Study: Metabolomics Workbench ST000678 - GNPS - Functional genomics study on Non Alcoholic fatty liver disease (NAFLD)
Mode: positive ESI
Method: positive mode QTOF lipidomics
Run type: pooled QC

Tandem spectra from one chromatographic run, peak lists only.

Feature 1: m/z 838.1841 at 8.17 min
632.629 2%;
654.615 72%;
655.616 23%;
778.607 100%;
779.610 46%;
835.032 2%;
835.999 2%;
838.183 20%

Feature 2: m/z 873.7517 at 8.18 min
184.073 13%;
815.699 100%;
873.741 26%

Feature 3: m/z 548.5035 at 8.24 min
107.049 10%;
119.084 1%;
121.070 1%;
149.060 22%;
163.105 1%;
163.113 3%;
167.069 12%;
205.118 2%;
219.171 1%;
419.351 60%;
475.414 72%;
475.452 3%;
520.540 3%;
530.533 2%;
531.383 5%;
531.476 9%;
531.514 2%;
531.548 2%;
548.507 100%

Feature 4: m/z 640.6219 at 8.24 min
264.274 1%;
265.252 1%;
266.253 1%;
272.257 1%;
282.283 3%;
300.290 2%;
318.304 2%;
339.285 4%;
340.293 4%;
340.357 2%;
341.297 4%;
383.321 1%;
587.581 1%;
603.528 1%;
604.554 2%;
604.598 4%;
605.542 32%;
622.611 33%;
623.548 2%;
623.598 2%;
638.576 1%;
640.618 100%

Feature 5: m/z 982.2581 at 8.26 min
223.064 1%;
266.997 2%;
281.051 4%;
297.081 2%;
341.018 5%;
355.070 15%;
371.100 18%;
415.034 1%;
429.086 10%;
445.119 13%;
503.109 2%;
519.137 2%;
595.133 1%;
982.256 100%

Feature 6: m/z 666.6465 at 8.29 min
59.062 4%;
282.279 2%;
311.293 1%;
318.306 1%;
337.275 6%;
339.283 1%;
342.311 1%;
365.298 2%;
369.345 13%;
430.376 1%;
448.381 2%;
498.277 1%;
553.346 1%;
554.336 1%;
610.393 2%;
617.584 2%;
631.562 50%;
648.626 14%;
649.575 5%;
649.607 1%;
649.659 1%;
666.644 100%

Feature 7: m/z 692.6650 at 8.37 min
59.063 7%;
262.253 1%;
280.264 1%;
301.141 11%;
302.143 7%;
369.355 2%;
407.317 1%;
413.266 30%;
414.270 39%;
577.514 1%;
601.538 1%;
616.597 2%;
616.626 1%;
656.630 1%;
657.569 3%;
657.649 1%;
674.667 1%;
675.540 3%;
675.629 2%;
675.670 2%;
690.449 1%;
692.662 100%

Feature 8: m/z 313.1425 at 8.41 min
57.073 5%;
83.085 2%;
91.055 62%;
121.031 3%;
149.020 100%;
205.085 37%;
222.118 4%;
239.066 6%;
257.246 13%

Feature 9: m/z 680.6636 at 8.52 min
59.063 2%;
263.235 1%;
369.353 4%;
379.283 2%;
381.300 4%;
383.142 1%;
383.316 17%;
407.314 19%;
409.336 2%;
435.348 3%;
439.204 5%;
495.266 15%;
519.443 1%;
547.472 3%;
551.328 19%;
575.503 17%;
603.538 3%;
604.609 1%;
607.390 28%;
663.455 100%;
663.563 2%;
680.667 25%

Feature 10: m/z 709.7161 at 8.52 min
59.065 1%;
88.113 16%;
236.245 1%;
369.354 2%;
430.242 1%;
552.331 4%;
552.349 2%;
589.521 2%;
604.602 9%;
608.393 4%;
622.624 8%;
664.429 2%;
664.463 7%;
673.617 2%;
674.547 1%;
692.656 2%;
709.713 100%

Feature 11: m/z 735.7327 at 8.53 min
59.063 3%;
88.114 13%;
262.250 2%;
369.340 2%;
630.626 19%;
648.610 5%;
648.649 6%;
717.590 4%;
733.229 1%;
735.736 100%

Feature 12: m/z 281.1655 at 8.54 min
93.031 2%;
121.029 3%;
122.035 3%;
123.035 3%;
149.023 56%;
150.027 83%;
151.027 100%;
198.136 1%;
205.084 4%;
206.088 6%;
207.092 18%;
281.164 30%

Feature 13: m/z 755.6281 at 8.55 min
59.061 3%;
365.133 1%;
580.549 2%;
670.602 14%;
693.578 4%;
755.629 100%

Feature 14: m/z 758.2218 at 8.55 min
147.065 3%;
207.032 2%;
221.083 6%;
266.998 1%;
281.051 24%;
295.104 1%;
326.966 2%;
341.017 11%;
355.070 9%;
369.122 1%;
400.984 1%;
415.036 9%;
429.088 14%;
475.006 1%;
503.107 21%;
741.185 1%;
755.798 1%;
758.218 100%

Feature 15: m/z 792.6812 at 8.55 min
88.114 5%;
111.094 1%;
184.071 1%;
308.286 1%;
335.207 1%;
387.296 2%;
491.370 9%;
493.382 11%;
493.405 3%;
495.405 3%;
519.399 17%;
577.520 10%;
603.522 6%;
607.557 2%;
725.695 1%;
732.628 2%;
757.571 1%;
757.634 3%;
775.638 3%;
775.669 2%;
792.672 100%

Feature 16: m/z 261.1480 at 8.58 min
98.976 100%;
99.983 36%;
139.998 16%;
140.007 16%;
141.002 41%;
158.997 48%;
160.038 43%;
201.065 39%

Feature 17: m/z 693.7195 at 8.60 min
88.113 28%;
301.144 6%;
302.142 16%;
396.356 7%;
413.258 9%;
413.275 10%;
414.260 15%;
414.287 18%;
415.275 21%;
600.621 5%;
606.619 12%;
630.619 28%;
630.639 5%;
631.612 12%;
648.637 26%;
658.577 44%;
658.648 7%;
675.653 18%;
676.544 9%;
676.595 15%;
676.649 9%;
693.722 100%

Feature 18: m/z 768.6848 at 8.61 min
88.113 11%;
184.067 1%;
282.276 22%;
310.314 4%;
313.279 3%;
361.282 3%;
389.307 16%;
495.402 10%;
514.336 1%;
579.541 3%;
627.532 9%;
701.632 8%;
701.679 3%;
750.512 2%;
750.559 6%;
768.695 100%

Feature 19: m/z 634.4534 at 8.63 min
89.062 1%;
221.130 1%;
266.282 3%;
267.292 3%;
291.234 1%;
491.287 1%;
616.555 1%;
616.605 13%;
616.645 4%;
617.419 8%;
617.431 2%;
617.445 5%;
634.453 100%

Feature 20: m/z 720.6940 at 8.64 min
59.062 3%;
88.115 4%;
207.097 3%;
335.211 3%;
369.349 17%;
576.457 3%;
579.513 10%;
579.545 31%;
589.476 2%;
590.451 8%;
619.590 9%;
619.648 4%;
632.461 2%;
686.555 5%;
702.526 5%;
703.594 7%;
718.273 2%;
720.703 100%

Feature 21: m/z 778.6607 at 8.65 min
88.110 2%;
193.020 1%;
221.047 11%;
237.049 3%;
461.297 3%;
473.317 16%;
473.348 4%;
479.297 1%;
479.374 3%;
605.555 2%;
658.608 3%;
701.600 3%;
713.563 3%;
725.512 2%;
725.594 2%;
725.611 7%;
743.552 6%;
743.623 47%;
743.667 10%;
744.599 2%;
761.670 10%;
778.659 100%

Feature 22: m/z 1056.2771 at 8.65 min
223.065 1%;
267.000 2%;
281.050 3%;
297.084 1%;
341.016 3%;
355.069 12%;
371.101 15%;
415.042 1%;
429.086 7%;
445.120 11%;
503.103 1%;
519.136 3%;
1056.276 100%

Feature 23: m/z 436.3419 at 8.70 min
71.089 4%;
149.019 31%;
151.146 1%;
167.034 9%;
261.048 5%;
261.142 9%;
279.159 15%;
377.132 10%;
391.283 56%;
391.300 11%;
419.324 4%;
436.337 100%

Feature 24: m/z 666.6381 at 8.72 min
252.269 7%;
264.269 22%;
282.287 4%;
311.294 3%;
339.289 6%;
367.321 3%;
369.351 15%;
551.500 5%;
610.391 7%;
613.595 3%;
617.579 9%;
618.614 5%;
630.610 19%;
630.630 6%;
631.566 46%;
631.619 12%;
648.625 100%;
649.390 3%;
649.539 5%;
649.600 5%;
649.637 14%;
666.629 64%

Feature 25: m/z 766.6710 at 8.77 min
88.112 11%;
184.071 1%;
282.278 1%;
308.294 5%;
361.270 2%;
493.371 1%;
581.552 1%;
733.589 1%;
733.610 1%;
749.490 1%;
749.521 1%;
766.668 100%

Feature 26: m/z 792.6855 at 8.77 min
88.112 17%;
114.087 1%;
129.107 1%;
184.084 1%;
306.287 4%;
308.288 1%;
369.345 1%;
387.305 1%;
389.300 3%;
424.159 1%;
493.386 2%;
607.575 1%;
757.622 5%;
775.589 2%;
775.698 2%;
792.675 100%

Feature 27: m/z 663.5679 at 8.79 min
262.254 10%;
263.257 8%;
280.267 2%;
281.267 2%;
327.082 4%;
367.334 3%;
369.353 21%;
383.139 5%;
439.204 25%;
491.468 2%;
495.265 80%;
549.477 2%;
551.327 83%;
607.391 100%;
627.621 8%;
645.567 9%;
645.636 82%;
663.564 83%

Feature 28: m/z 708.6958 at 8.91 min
59.062 10%;
264.268 1%;
409.330 8%;
411.345 15%;
435.347 13%;
437.363 3%;
463.379 5%;
465.389 1%;
491.409 4%;
519.441 3%;
521.454 1%;
547.471 3%;
575.500 14%;
603.532 3%;
607.378 1%;
614.636 1%;
632.637 4%;
663.451 1%;
672.611 1%;
672.643 1%;
691.575 1%;
708.695 100%

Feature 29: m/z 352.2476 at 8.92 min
74.098 100%;
352.246 51%

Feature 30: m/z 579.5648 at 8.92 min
301.140 100%

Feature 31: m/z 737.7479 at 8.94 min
59.065 1%;
74.100 1%;
88.113 17%;
178.998 1%;
252.265 1%;
264.266 2%;
264.276 1%;
432.295 1%;
518.427 1%;
579.528 1%;
614.614 1%;
614.638 1%;
632.631 14%;
650.636 7%;
702.555 1%;
702.584 1%;
702.688 3%;
720.508 3%;
720.553 1%;
720.706 1%;
737.746 100%

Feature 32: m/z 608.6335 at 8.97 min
83.090 1%;
85.099 1%;
111.115 1%;
239.172 1%;
240.267 1%;
268.300 15%;
286.305 7%;
313.143 1%;
340.357 5%;
555.595 3%;
573.461 1%;
573.560 2%;
590.617 25%;
590.656 3%;
591.357 6%;
591.523 1%;
591.612 28%;
608.631 100%

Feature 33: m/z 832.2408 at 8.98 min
147.065 1%;
207.032 1%;
221.084 6%;
266.997 2%;
281.051 12%;
295.103 1%;
326.966 1%;
341.016 5%;
355.070 33%;
369.120 1%;
400.984 2%;
415.034 4%;
429.088 6%;
489.054 1%;
503.105 7%;
577.122 3%;
815.213 2%;
832.240 100%

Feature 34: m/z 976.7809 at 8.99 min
59.062 1%;
88.113 2%;
184.069 1%;
631.503 1%;
698.642 5%;
740.542 1%;
770.549 2%;
891.719 2%;
894.700 5%;
894.741 1%;
911.480 1%;
917.507 1%;
918.727 3%;
919.740 2%;
923.747 1%;
941.545 2%;
959.742 3%;
976.775 100%

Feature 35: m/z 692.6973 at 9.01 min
59.062 7%;
189.014 1%;
301.139 23%;
302.142 16%;
313.280 1%;
369.354 1%;
393.348 1%;
413.265 46%;
414.270 67%;
576.511 1%;
632.449 3%;
657.382 1%;
657.564 9%;
657.628 4%;
657.675 1%;
674.667 2%;
674.705 1%;
675.457 2%;
675.684 2%;
675.704 1%;
692.696 100%

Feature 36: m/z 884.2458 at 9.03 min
69.047 6%;
69.059 1%;
575.507 5%;
585.431 1%;
587.456 3%;
587.487 1%;
599.486 2%;
601.521 2%;
611.457 5%;
613.461 1%;
824.470 2%;
849.662 1%;
849.689 1%;
849.726 3%;
866.737 5%;
867.698 13%;
867.737 5%;
884.249 100%

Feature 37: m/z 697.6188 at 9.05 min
135.115 2%;
147.117 2%;
149.131 1%;
161.131 3%;
175.147 1%;
215.176 1%;
243.210 2%;
258.231 1%;
275.198 2%;
276.203 1%;
293.210 11%;
294.216 7%;
311.221 13%;
312.225 9%;
369.350 71%;
370.354 100%;
424.350 1%;
582.546 2%;
652.662 1%;
662.570 3%;
679.677 4%;
680.567 12%

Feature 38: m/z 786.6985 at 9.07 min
88.112 46%;
184.073 100%;
207.995 7%;
310.309 6%;
439.365 5%;
440.377 7%;
489.392 90%;
491.409 41%;
545.457 7%;
579.508 6%;
597.483 34%;
597.503 9%;
599.489 31%;
699.590 18%;
699.619 5%;
768.754 5%;
769.634 37%;
769.675 6%

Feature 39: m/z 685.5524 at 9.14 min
183.173 4%;
317.210 22%;
342.018 3%;
369.353 44%;
383.320 9%;
384.319 16%;
411.347 63%;
412.349 100%;
430.094 6%;
439.379 46%;
440.383 75%;
467.409 40%;
468.413 89%;
495.443 18%;
496.445 47%;
523.463 17%;
524.476 59%;
551.509 8%;
552.503 24%;
668.617 4%;
683.381 4%

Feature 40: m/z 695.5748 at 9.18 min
135.120 1%;
147.121 1%;
175.146 1%;
215.177 1%;
243.210 1%;
247.237 1%;
253.251 1%;
254.258 1%;
309.244 2%;
327.238 4%;
367.341 1%;
369.351 24%;
370.345 1%;
370.362 1%;
407.251 1%;
407.280 1%;
579.539 1%;
580.536 45%;
628.615 2%;
678.539 2%;
678.676 1%;
695.576 100%

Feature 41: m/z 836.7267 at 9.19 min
279.231 1%;
429.373 1%;
491.410 2%;
517.425 2%;
521.453 1%;
523.470 13%;
537.452 9%;
539.411 1%;
541.423 1%;
549.487 5%;
551.514 1%;
563.465 19%;
565.474 2%;
565.500 1%;
571.463 1%;
577.520 3%;
591.498 13%;
597.493 1%;
619.521 1%;
801.705 1%;
819.708 10%;
836.724 100%

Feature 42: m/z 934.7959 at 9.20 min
277.214 1%;
493.392 2%;
495.400 1%;
533.421 2%;
535.432 3%;
575.496 5%;
599.505 2%;
605.545 8%;
613.488 2%;
615.496 8%;
617.512 6%;
643.530 1%;
661.473 2%;
661.503 1%;
775.656 1%;
799.661 2%;
817.691 1%;
881.750 2%;
881.779 1%;
899.765 14%;
917.723 18%;
934.792 100%

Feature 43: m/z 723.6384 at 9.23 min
59.062 6%;
175.107 1%;
369.352 2%;
370.350 3%;
438.363 1%;
495.246 1%;
495.288 1%;
551.327 3%;
607.390 4%;
661.335 1%;
663.451 18%;
664.660 1%;
665.654 1%;
670.700 1%;
681.626 1%;
688.601 2%;
688.678 1%;
706.487 3%;
706.568 1%;
706.605 1%;
706.669 1%;
723.634 100%

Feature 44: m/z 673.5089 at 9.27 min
135.115 3%;
136.117 3%;
147.114 5%;
161.137 4%;
163.154 4%;
179.179 3%;
215.183 4%;
258.236 4%;
260.243 4%;
286.241 5%;
303.245 5%;
305.233 7%;
358.339 17%;
369.350 44%;
369.379 2%;
370.355 80%;
371.361 51%;
638.615 100%;
639.605 4%;
639.633 7%;
655.658 3%;
673.501 7%

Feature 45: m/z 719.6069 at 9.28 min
59.064 5%;
281.279 1%;
301.138 1%;
313.280 1%;
369.354 1%;
439.379 2%;
441.299 2%;
547.504 1%;
575.513 2%;
601.602 1%;
618.648 1%;
641.650 5%;
684.639 1%;
687.672 1%;
687.697 1%;
701.688 4%;
702.661 2%;
719.608 100%

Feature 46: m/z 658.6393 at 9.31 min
360.350 13%;
369.351 5%;
640.626 100%;
641.588 1%;
658.641 67%

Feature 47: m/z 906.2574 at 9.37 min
147.065 1%;
207.033 1%;
221.084 5%;
267.000 1%;
281.052 6%;
295.103 2%;
341.019 7%;
355.071 17%;
369.124 1%;
400.986 1%;
415.035 2%;
429.090 25%;
489.055 1%;
503.105 3%;
577.126 1%;
651.146 1%;
889.236 2%;
903.361 1%;
906.260 100%

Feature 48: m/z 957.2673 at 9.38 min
69.047 4%;
577.515 2%;
603.535 1%;
605.557 1%;
655.494 1%;
940.748 2%;
954.527 1%;
957.271 100%

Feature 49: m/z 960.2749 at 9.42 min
69.045 2%;
71.062 4%;
88.114 4%;
369.359 2%;
599.510 7%;
606.531 2%;
625.493 3%;
647.556 3%;
648.521 5%;
661.451 2%;
664.457 3%;
664.603 3%;
665.465 6%;
665.583 4%;
681.625 4%;
717.581 3%;
900.406 2%;
900.584 3%;
900.770 3%;
925.773 3%;
943.760 8%;
960.283 100%

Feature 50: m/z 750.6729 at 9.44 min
88.113 16%;
451.384 2%;
453.390 3%;
477.394 3%;
479.416 1%;
491.407 1%;
493.427 1%;
505.422 1%;
533.451 1%;
549.481 2%;
561.493 1%;
575.506 2%;
733.717 1%;
750.672 100%

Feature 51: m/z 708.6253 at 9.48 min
277.211 5%;
287.267 1%;
295.223 11%;
305.243 1%;
367.331 2%;
367.352 2%;
369.351 34%;
430.225 2%;
495.255 3%;
593.500 1%;
607.383 2%;
655.677 1%;
659.645 2%;
663.465 8%;
663.576 5%;
673.565 2%;
673.589 5%;
673.614 2%;
673.673 5%;
691.682 3%;
691.703 2%;
708.626 100%

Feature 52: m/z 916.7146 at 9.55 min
279.236 3%;
317.203 2%;
575.488 2%;
579.539 3%;
595.484 3%;
597.484 7%;
599.499 4%;
601.521 31%;
603.532 40%;
604.549 2%;
605.551 4%;
614.481 3%;
615.489 5%;
616.504 4%;
617.513 100%;
618.516 3%;
619.527 45%;
621.482 3%;
625.515 4%;
643.524 3%;
881.763 24%;
899.763 46%

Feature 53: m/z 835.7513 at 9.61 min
88.113 14%;
522.457 10%;
523.472 63%;
524.475 100%;
548.490 5%;
549.472 5%;
549.498 9%;
550.487 18%;
552.508 7%;
561.445 10%;
575.474 5%;
575.497 9%;
576.510 49%;
577.524 22%;
578.525 37%;
603.547 17%;
604.526 17%;
604.543 9%;
604.559 10%;
715.471 6%;
776.554 7%;
818.705 57%

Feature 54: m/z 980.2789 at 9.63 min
147.065 1%;
207.032 2%;
221.084 5%;
266.999 1%;
281.051 12%;
295.103 2%;
326.967 1%;
341.018 6%;
355.071 12%;
369.121 2%;
400.985 1%;
415.037 3%;
429.089 19%;
489.055 1%;
503.108 16%;
577.125 1%;
725.161 1%;
963.253 4%;
977.147 1%;
980.277 100%

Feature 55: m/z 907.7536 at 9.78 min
59.062 1%;
341.015 1%;
429.080 1%;
429.097 1%;
430.088 1%;
431.079 1%;
561.475 1%;
578.528 1%;
605.564 1%;
607.525 1%;
608.521 1%;
620.539 1%;
623.497 1%;
822.647 1%;
822.672 1%;
847.659 12%;
849.692 3%;
889.845 1%;
890.704 1%;
890.738 1%;
897.697 1%;
907.750 100%

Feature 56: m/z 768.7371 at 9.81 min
466.396 4%;
467.408 40%;
468.413 87%;
469.413 82%;
493.426 27%;
494.428 92%;
495.431 100%;
496.443 26%;
497.445 24%;
521.454 14%;
522.457 60%;
523.461 68%;
524.476 11%;
525.479 13%;
549.487 8%;
550.489 48%;
551.493 69%;
553.505 5%;
577.519 8%;
578.519 44%;
579.524 87%;
751.659 6%

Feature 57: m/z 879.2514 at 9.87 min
207.029 5%;
223.062 6%;
266.997 8%;
281.044 13%;
297.086 7%;
341.019 15%;
355.073 34%;
356.067 17%;
357.072 8%;
371.100 50%;
372.085 5%;
372.110 5%;
373.101 8%;
429.101 7%;
430.059 5%;
431.106 6%;
445.121 22%;
503.094 5%;
503.120 7%;
519.129 4%;
797.662 100%;
879.246 81%

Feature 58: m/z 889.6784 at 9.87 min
88.113 9%;
89.115 1%;
573.501 1%;
575.506 3%;
576.507 4%;
577.522 1%;
578.499 1%;
578.532 1%;
590.487 1%;
592.509 1%;
601.518 9%;
602.524 16%;
603.529 1%;
604.536 4%;
615.488 1%;
818.725 1%;
823.662 1%;
871.859 1%;
872.748 3%;
889.673 100%

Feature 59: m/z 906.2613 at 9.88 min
147.064 1%;
207.033 1%;
221.085 3%;
266.999 1%;
281.047 4%;
295.104 2%;
341.016 5%;
355.069 10%;
415.037 2%;
429.088 16%;
503.088 1%;
503.120 1%;
577.125 1%;
585.516 1%;
587.487 2%;
621.487 1%;
823.678 3%;
824.682 9%;
889.708 1%;
889.753 1%;
899.706 5%;
906.258 100%

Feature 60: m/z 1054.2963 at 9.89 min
147.065 1%;
207.031 1%;
221.084 5%;
266.997 1%;
281.051 9%;
295.103 2%;
341.017 4%;
355.070 20%;
369.118 2%;
400.982 1%;
415.038 3%;
429.088 12%;
489.055 1%;
503.107 10%;
577.126 3%;
799.187 1%;
1037.269 5%;
1050.929 1%;
1054.294 100%
